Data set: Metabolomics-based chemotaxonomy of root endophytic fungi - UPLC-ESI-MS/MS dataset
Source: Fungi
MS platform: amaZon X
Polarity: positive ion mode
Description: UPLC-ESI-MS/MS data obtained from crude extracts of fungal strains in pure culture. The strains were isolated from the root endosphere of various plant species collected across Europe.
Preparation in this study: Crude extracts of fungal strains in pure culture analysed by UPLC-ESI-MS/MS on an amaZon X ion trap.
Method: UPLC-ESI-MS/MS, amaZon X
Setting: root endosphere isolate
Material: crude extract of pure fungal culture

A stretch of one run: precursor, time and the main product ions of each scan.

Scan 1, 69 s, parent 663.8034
607.3573:999
551.2610:676
608.4035:322
495.1690:291
552.2423:202
496.0517:143
334.0824:107
551.7299:81
607.9351:60
573.4581:48
453.7093:44
647.2706:37
564.2424:36
583.9280:36
566.8686:33
599.3660:31

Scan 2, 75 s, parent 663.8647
607.3290:999
551.2070:884
552.1851:634
495.1193:363
496.0820:268
608.4469:238
551.5569:183
495.2616:128
597.8715:87
469.7408:63
600.2095:61
423.0255:59
644.8677:49
451.8345:47
638.7402:46
546.7426:43
646.9596:42
598.8657:40
634.2405:40
317.8981:37
550.7412:35
519.9287:34

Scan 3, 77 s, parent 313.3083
257.1693:999
109.0513:474
238.7859:346
123.0827:266
111.0201:115
136.9269:85

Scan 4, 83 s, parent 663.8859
607.3037:999
551.1943:784
495.1250:324
552.2120:253
608.2875:161
496.1562:106
587.3969:86
551.6193:70
309.9594:58
626.0223:57
334.7406:56
550.5712:53
605.3347:48
638.9358:42
566.1154:41
540.0305:40
601.2222:40
569.8347:38
616.2516:38
451.7097:35
607.6510:33

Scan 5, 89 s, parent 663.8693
551.1907:999
607.3647:943
552.2506:421
495.1209:420
608.2950:355
496.1097:265
608.5072:67
641.7719:55
517.9279:51
601.0850:51
628.1812:47
334.0001:44
570.0539:36

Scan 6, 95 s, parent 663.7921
607.2937:999
551.2120:730
608.2473:370
552.2742:299
495.1563:183
496.0699:128
553.4279:70
452.0649:56
605.3350:53
551.5441:52
514.1167:46
608.4564:43
633.2721:40
606.4015:34
488.8966:34
566.1781:34
529.9591:32
496.2337:31

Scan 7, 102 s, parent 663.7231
607.2950:999
551.1701:702
552.2130:384
496.1002:281
495.1390:175
646.2234:141
415.9909:138
608.4367:131
632.3035:76
495.3698:65
602.9279:55
308.7096:47
628.1475:47
551.7854:44
561.8665:43
283.1777:37
550.1779:33
551.5743:32

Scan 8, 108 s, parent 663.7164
607.3341:999
551.2448:814
495.0728:256
496.0658:225
608.3671:171
552.2003:160
599.0844:79
565.0222:44
481.7714:38
333.9908:36
628.0529:36
619.6151:35
616.1083:32
639.0223:30

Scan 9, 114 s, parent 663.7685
607.3619:999
551.2108:928
608.3132:346
495.0769:318
552.1713:169
551.5127:147
617.9977:140
606.6758:113
606.9741:98
333.8665:92
496.1386:91
432.0533:89
646.2036:82
471.3345:68
495.1992:67
550.1208:59
552.4935:57
568.1157:55
532.2756:54
617.1808:53
627.5948:50
615.3352:48

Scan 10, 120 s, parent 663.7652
551.1879:999
607.2682:922
552.2324:476
495.2063:395
608.2578:249
331.9907:95
608.9959:57
606.4548:53
496.2110:46
438.9692:45
607.7561:45
451.5536:44
494.8665:41
451.9814:40
647.3660:34

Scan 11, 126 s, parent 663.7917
607.3507:999
551.2217:851
495.0869:334
552.1588:214
608.2050:184
368.0247:86
608.3522:80
496.0230:61
616.1359:54
608.5861:54
625.3042:49
628.1779:42
572.5282:40
294.7446:37
606.4972:35
496.1481:34
558.4289:30

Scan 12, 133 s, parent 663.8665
607.3409:999
551.2365:516
552.1743:240
608.1858:159
495.1911:152
608.3618:99
496.1175:68
310.8030:51
418.8972:40
537.0843:36
636.1159:36
607.6987:33
305.7722:32

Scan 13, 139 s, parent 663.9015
551.2098:999
607.2704:978
495.1460:400
607.5689:291
608.3315:259
552.0599:131
552.2366:114
496.0898:107
494.8920:95
452.8346:90
629.5184:76
559.0530:65
608.5154:56
616.8974:47
336.7091:47
591.2711:45
589.3356:43
616.1474:42
661.7415:41
441.8026:38
551.8351:38
599.1478:36

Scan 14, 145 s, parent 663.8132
607.3162:999
551.1960:553
552.2583:378
495.1155:216
608.3511:190
496.0641:83
607.7274:64
599.0540:64
606.5883:53
600.0465:47
585.9595:47
537.3351:37
333.9905:30

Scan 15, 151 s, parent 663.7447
607.3518:999
551.1874:650
551.3822:257
552.2614:255
608.5276:219
495.0493:207
606.8461:164
608.1440:148
496.1742:137
495.2353:125
588.1474:76
394.0219:72
545.9651:70
643.2090:59
643.7404:58
433.9077:57
485.9279:56
495.9287:53
333.9332:48
518.0532:47
404.8651:44
471.0849:42

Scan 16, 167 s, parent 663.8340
551.1873:999
607.2997:994
608.3502:237
552.2058:193
452.0227:155
615.9670:129
607.6483:113
333.9282:104
496.1330:92
275.8345:89
495.0075:88
552.3372:84
544.1779:77
572.0850:70
255.7717:70
590.0963:65
658.6158:57
337.9905:54
645.2311:54
635.5217:54
476.9344:53
601.7095:51

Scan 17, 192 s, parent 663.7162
551.2007:999
607.2147:879
495.1129:588
552.1389:464
607.3811:446
551.6396:192
590.1207:115
646.5534:112
646.1005:107
335.9019:99
407.8671:99
536.0321:94
608.3671:90
542.1154:77
634.1153:77
626.8977:74
552.3285:70
631.8358:65
608.1366:64
645.0848:63
584.0681:63
616.9595:63

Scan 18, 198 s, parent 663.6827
551.2059:999
607.2858:976
495.0336:348
552.2325:344
608.3294:233
496.1573:180
551.4504:135
236.9621:110
628.2405:96
436.8655:84
607.5800:83
446.9740:79
408.9303:72
605.0542:64
324.0530:54
544.3749:52
495.8988:49
645.0579:48
644.0220:46
553.2095:46
291.0530:45
625.4258:44

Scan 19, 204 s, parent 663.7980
607.2751:999
551.2144:825
495.0993:588
552.3063:324
607.4014:298
608.4780:246
608.2732:224
439.9832:173
496.0418:158
639.3970:118
331.9595:106
646.1031:104
644.2090:103
438.7094:97
496.3689:97
553.3030:95
491.0852:78
642.0845:75
562.3031:75
628.1782:74
527.6467:68
475.0230:67

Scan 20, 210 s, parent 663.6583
607.3102:999
551.2509:513
552.1866:279
495.3193:155
608.1273:153
495.1160:134
264.9595:69
606.5844:62
605.1155:57
599.3971:55
623.2034:50
436.2418:48
608.4833:46
609.0859:46
331.0530:44
496.0549:42
310.8668:41
626.3653:37
417.0223:35
288.2402:33

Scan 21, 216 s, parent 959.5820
489.1036:999
491.0905:346
490.0889:143
489.3233:75
492.0701:32

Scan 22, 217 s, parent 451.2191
432.9672:999
345.1987:240
196.9530:173
260.9117:171
274.1154:158
313.0842:157
414.9929:157
213.0757:153
373.0855:153
159.1205:153
432.0509:147
343.0895:139
431.0982:127
231.1782:121
248.1163:106
416.1469:105
365.0844:103
403.0891:102
237.0186:100
332.8030:98
136.9396:95
292.9968:89

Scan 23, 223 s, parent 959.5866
489.0758:999
491.0121:921
584.7094:178
702.2411:134
856.0845:125
923.0847:117
935.4282:115
750.1470:114
897.1781:107
920.6478:106
894.8972:103
938.7106:97
686.4847:96
920.2349:94
894.2144:91
918.1141:91
826.2412:91
662.7741:90
941.1641:88
661.0219:85
492.0846:84
740.7098:83

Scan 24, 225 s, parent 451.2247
433.0587:999
414.9849:462
313.1782:226
290.9884:165
298.9004:162
232.0217:158
362.9907:140
353.0301:137
385.9907:129
433.8719:129
214.9280:124
308.9375:123
342.9579:117
241.2606:109
431.9597:109
278.9905:105
432.1960:102
305.0733:102
369.0268:102
157.9593:100
303.2095:95
434.0619:95

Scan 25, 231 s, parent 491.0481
471.0423:999
418.9844:598
401.0033:355
441.0488:325
472.0428:216
473.0638:193
403.0256:138
401.9717:131
446.9673:103
385.0092:73
419.9630:71
330.0249:44
372.0472:41
453.0228:38
403.9650:36
442.3060:34
234.9739:33
442.8971:31
399.9609:31

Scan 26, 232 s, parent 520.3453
503.1098:999
500.0346:108
504.2305:101
504.0603:92
502.8204:88
482.1255:81
449.9904:80
461.9908:78
415.9941:78
470.0219:68
396.8047:62
425.2404:62
352.3538:60
176.9631:58
368.9905:58
490.9906:58
484.4589:58
445.1491:57
399.1162:55
418.0025:52
501.9638:50
472.8097:47

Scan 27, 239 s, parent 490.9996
471.0317:999
473.0235:664
446.9109:516
418.9016:494
391.0853:367
446.0136:319
278.0200:310
402.9587:306
474.0176:303
354.9567:280
338.9924:273
439.5219:253
442.0529:230
297.9299:196
432.0849:192
440.9103:188
209.9282:185
405.0217:184
333.8344:173
395.7416:165
401.0092:163
374.9905:159

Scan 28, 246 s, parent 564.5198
547.1154:999
527.8970:532
429.8969:518
548.1901:435
547.2858:374
319.9592:320
457.1779:319
273.8657:302
435.1260:295
454.0215:292
308.8344:270
418.9283:265
349.8344:244
540.8030:242
545.7087:219
254.9902:204
520.1428:202
287.9905:190
545.0569:182
383.3659:180
453.0905:171
413.8348:168

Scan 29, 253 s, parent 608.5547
590.0014:999
594.0222:677
572.0045:627
591.3535:611
599.4127:402
564.2720:341
473.3055:335
590.9835:331
351.9304:317
335.0841:306
572.3704:292
416.1483:273
456.8504:272
237.0370:253
282.8657:246
276.0842:245
264.9507:239
490.3344:226
587.8660:221
543.9287:215
592.2226:210
516.8977:208

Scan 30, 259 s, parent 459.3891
411.1100:999
412.0843:605
441.0088:228
427.0121:170
428.9550:112
398.9936:110
234.8343:99
442.1697:76
296.9281:62
423.0238:60
367.9283:57
401.0418:57
434.8991:52
415.0215:50
428.2408:49
432.2734:47
303.6778:43
439.1152:41
291.8973:39
276.9635:37
327.8968:36
311.9577:31

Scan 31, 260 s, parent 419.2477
389.0766:999
371.0607:850
383.0841:787
365.0579:561
401.0443:385
372.1277:245
272.9732:198
347.0919:177
390.0764:170
384.1013:147
353.0397:143
366.1097:96
399.0325:95
202.9165:90
323.0181:89
348.0397:85
341.0051:80
253.0002:76
239.0337:74
363.0347:74
269.0623:71
199.0604:66

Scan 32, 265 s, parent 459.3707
441.0040:999
432.0671:874
410.0560:703
336.8970:681
380.1111:585
398.9454:497
411.1141:488
427.0934:474
410.9113:472
339.0014:431
411.8987:410
421.9593:387
289.1468:344
403.2055:335
439.0316:330
324.8976:293
445.9592:274
209.9906:273
206.9579:271
439.9968:270
387.0215:244
409.0219:219

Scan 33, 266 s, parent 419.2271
383.0475:999
401.0423:865
371.0398:351
389.0900:336
399.1361:290
365.0588:270
384.0894:240
366.0989:178
226.9800:168
277.1425:166
207.0201:159
354.1487:155
244.0530:151
202.9585:149
402.1508:145
263.0268:144
264.0843:139
250.9540:139
321.0320:138
255.0438:123
311.9305:119
309.0229:119

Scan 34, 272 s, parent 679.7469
548.3744:999
661.4507:976
661.2224:718
435.0839:407
495.0364:312
659.0895:300
493.1181:276
662.5114:274
506.9281:273
499.0827:270
660.1898:249
491.0131:219
617.2574:203
643.0389:196
323.2298:189
476.9279:164
473.0934:163
464.1781:163
496.8656:160
631.3969:157
642.0290:155
221.1155:153

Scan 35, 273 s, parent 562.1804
542.0993:999
545.0884:693
544.1094:545
439.2088:513
543.7103:454
482.9920:418
258.8655:403
526.0707:334
262.0220:328
542.6102:319
379.9903:304
406.8656:256
516.1158:254
524.8344:251
252.8032:235
527.5022:231
381.7402:231
335.1181:227
251.9592:226
531.1154:225
478.9285:220
513.8968:210

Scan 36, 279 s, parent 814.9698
701.5246:999
796.4867:872
570.3152:647
702.4537:477
588.1370:434
457.1733:378
795.1426:353
742.0532:337
796.2688:318
666.0539:317
379.0359:301
748.7422:297
798.5558:296
786.5756:284
550.5845:283
475.2068:282
797.5461:281
758.1785:255
784.3040:232
344.0774:226
586.2717:221
377.0672:220

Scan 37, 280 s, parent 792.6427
774.5473:999
661.5181:480
712.7719:418
775.0392:296
744.9818:168
744.2097:152
774.6998:149
742.1467:147
413.1155:147
679.2803:143
460.2726:141
662.3294:140
473.1784:120
756.2267:113
538.1302:112
658.2095:111
615.2630:110
746.2416:107
548.2329:106
775.4951:104
369.8033:103
753.9645:94

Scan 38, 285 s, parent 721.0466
704.3903:999
574.2856:490
576.3170:432
412.1247:144
575.4257:134
413.0417:77
414.1102:74
703.3655:49
381.1658:47
380.2090:44
685.2415:34
684.2065:32
459.0197:31
324.9601:30

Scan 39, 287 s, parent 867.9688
720.4601:999
850.5245:870
722.4312:594
721.4376:554
851.4713:451
412.1697:342
723.5390:169
414.1641:123
413.1805:87
394.1979:57
574.2835:37
851.6635:37
396.2069:30

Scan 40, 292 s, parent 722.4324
576.3097:999
414.1129:316
577.2777:299
578.3030:163
704.3342:149
396.0958:97
674.1156:88
443.0128:80
415.1465:69
414.2914:63
685.2301:54
442.0011:52
690.5379:48
577.4659:45
704.5570:45
672.0629:43
398.2356:42
574.3987:40
574.1862:38
441.0492:38
490.0222:37
508.1783:37

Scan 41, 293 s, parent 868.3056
722.4302:999
723.3836:405
414.1349:221
866.4957:88
850.5114:86
720.4033:86
724.4112:66
415.1643:60
721.3859:52
459.1689:49
576.2708:47
851.5404:40
396.1507:30

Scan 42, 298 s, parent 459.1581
411.0368:999
441.2135:636
440.0616:602
440.9701:486
438.9671:341
423.9637:292
422.1314:286
403.9901:264
337.9912:258
200.8968:254
283.0845:243
419.8966:208
272.9279:202
428.1366:200
235.9906:188
399.0853:178
349.8658:177
442.0547:176
394.8880:164
387.8037:163
439.6780:162
429.0509:156

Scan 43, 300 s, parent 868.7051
850.5127:999
722.4298:593
851.5077:581
723.4783:288
866.5170:234
414.1728:148
378.1961:132
720.4815:101
412.1794:94
394.1349:84
396.1259:82
398.1773:80
852.5311:74
724.4566:57
704.3922:48
445.0725:45
415.1201:38

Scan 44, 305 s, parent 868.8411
850.5219:999
722.4542:647
866.4669:607
851.5061:438
723.3991:229
724.5188:191
396.1413:191
852.4783:189
414.1404:154
720.4171:151
721.4164:98
398.1087:96
380.0440:77
849.5765:68
704.4091:67
560.2614:62
473.0033:62
378.1318:60
555.3756:45
416.0845:45
489.0327:44
705.4750:43

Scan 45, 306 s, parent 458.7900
439.0120:999
442.0772:683
441.0653:664
439.9268:475
343.9716:412
428.1117:335
409.0325:285
426.9281:272
412.1282:270
398.9673:245
414.9907:217
413.9818:199
223.0217:196
422.8663:194
306.0529:178
229.0897:175
381.9597:161
432.1155:145
310.0843:143
316.9900:140
449.1154:125
298.1786:116

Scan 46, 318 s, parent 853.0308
706.4073:999
707.4529:337
398.1534:169
708.4334:135
399.1756:51
561.2896:30

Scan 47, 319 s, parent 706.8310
560.2876:999
398.1801:260
561.3096:236
380.1534:62
704.4572:58
399.1245:53
558.1979:35
562.3635:33

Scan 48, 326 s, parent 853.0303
706.4672:999
707.4258:468
398.2046:252
708.4475:122
399.1450:53
380.1940:43

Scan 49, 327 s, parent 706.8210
560.3016:999
561.3292:360
398.1701:297
399.1491:114
704.3882:70
562.3319:62
380.1684:52

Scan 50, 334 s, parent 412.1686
410.0542:999
392.0773:595
394.1810:431
395.0521:423
149.9526:378
298.2094:320
224.8967:299
397.1400:287
261.0843:273
241.0216:248
162.1781:235
393.1174:226
341.0530:221
156.9708:220
200.8342:217
150.1181:215
375.2717:208
285.0846:208
325.9604:204
299.0530:203
397.3070:194
206.0217:193

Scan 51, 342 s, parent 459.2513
441.0773:999
439.0544:689
442.0956:613
440.0738:534
370.9558:523
411.0341:297
421.0445:280
426.1289:265
222.9812:210
345.0719:210
374.0218:175
406.1223:160
326.0350:157
371.1147:152
428.9178:146
413.0815:144
292.0599:141
393.1207:139
318.1469:129
338.9611:127
370.0373:123
263.0530:118

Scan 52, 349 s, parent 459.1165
441.0892:999
277.0685:478
439.0162:307
442.0784:244
278.1216:110
440.0625:99
429.0686:93
411.0406:83
409.0374:79
386.9849:79
231.8970:62
248.0824:62
355.0172:59
389.0750:58
341.9149:55
334.0484:54
422.4552:53
211.0530:49
413.0947:48
381.0785:48
323.9579:45
427.1183:43

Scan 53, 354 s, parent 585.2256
525.2076:999
526.1726:261
353.0300:178
523.1682:61
354.9559:44
354.0103:38

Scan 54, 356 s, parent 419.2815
401.0853:999
383.0481:684
365.0783:259
402.0849:219
384.0666:204
399.0227:173
371.0751:170
389.0352:161
353.0861:129
243.0167:115
335.0539:109
225.0344:94
249.0380:78
277.0890:78
285.1303:74
305.0336:71
257.0230:70
400.1422:67
381.0676:65
366.0994:65
241.0274:63
255.0370:62

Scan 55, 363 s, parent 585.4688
525.2025:999
526.1588:367
526.9081:294
353.0330:288
554.9874:104
498.8675:97
523.1846:81
511.9096:67
483.9485:35
260.8966:35
542.9421:32
565.1744:31

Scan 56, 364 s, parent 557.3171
541.9130:999
525.9047:951
524.8969:934
526.9258:572
538.9230:472
542.9321:396
528.9825:164
539.9255:125
529.9067:72
509.3162:70
543.9128:68
527.9307:63
512.9305:57
340.8222:56
540.9148:49
497.9716:43
236.8867:41
496.8537:36

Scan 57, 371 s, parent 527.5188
509.1621:999
457.0398:780
355.0283:345
367.0212:287
510.1975:276
458.1310:231
352.9969:107
337.1017:87
273.0061:78
458.9965:69
355.9995:66
439.1493:64
307.0605:52
296.0982:44
439.8972:40
511.2876:40
270.9034:39
368.0984:38
348.9521:32
273.8622:31

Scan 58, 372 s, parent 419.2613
401.0576:999
383.0875:766
285.0594:312
365.1239:245
371.0784:218
267.0699:212
384.0410:148
315.0961:147
249.0347:146
402.0590:146
241.0909:120
353.0932:108
279.0821:102
347.0887:88
366.0921:81
259.0568:80
223.0988:78
243.1067:76
286.0780:62
261.1167:57
225.0730:50
250.0572:44

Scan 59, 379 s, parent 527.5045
509.1459:999
457.0697:793
355.0130:348
510.1738:222
356.0027:154
458.0573:132
272.9749:129
353.0771:127
439.0238:117
337.0677:105
482.8978:102
366.9944:85
367.1662:72
454.1536:66
492.0943:64
511.1036:63
459.1240:54
349.0349:50
454.8882:48
507.1155:43
368.0810:40
444.1122:39

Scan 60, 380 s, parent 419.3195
401.0568:999
383.0397:558
365.1008:269
399.0570:206
285.0549:196
400.1684:184
371.0417:166
402.1156:163
266.9747:162
203.0558:121
249.0348:114
259.0211:109
382.1401:103
384.0156:96
347.0907:95
238.9850:88
315.0789:85
223.0959:77
381.1780:71
220.9838:69
323.0689:66
219.0717:59

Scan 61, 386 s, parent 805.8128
787.5186:999
385.0941:628
367.0539:390
788.5128:343
751.5112:299
769.4312:286
403.0912:252
770.4444:207
401.0449:161
255.1497:145
787.0625:122
528.1802:114
369.0436:108
241.0747:107
404.0105:104
402.1227:104
387.0500:98
276.9263:96
491.1654:83
507.3977:77
786.5447:74
734.4620:73

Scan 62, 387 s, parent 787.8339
385.1072:999
769.5505:668
770.5805:425
751.5208:387
383.1438:192
348.9851:185
716.3351:156
277.0812:153
733.4465:151
261.0693:144
367.0239:141
403.1467:122
278.9621:121
241.0710:119
767.4603:102
386.2130:98
365.0514:95
729.2412:91
752.5689:90
327.0042:87
295.1468:82
387.1250:80

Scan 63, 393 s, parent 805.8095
385.0992:999
787.5400:758
785.4839:610
403.1487:484
786.4219:460
383.1147:421
769.5008:328
767.4752:320
367.0576:282
401.1256:253
768.4949:227
751.4069:199
349.1133:199
386.0537:189
365.1124:180
243.0401:148
425.9789:141
784.5406:132
788.4892:102
331.0714:99
277.0808:97
355.1496:97
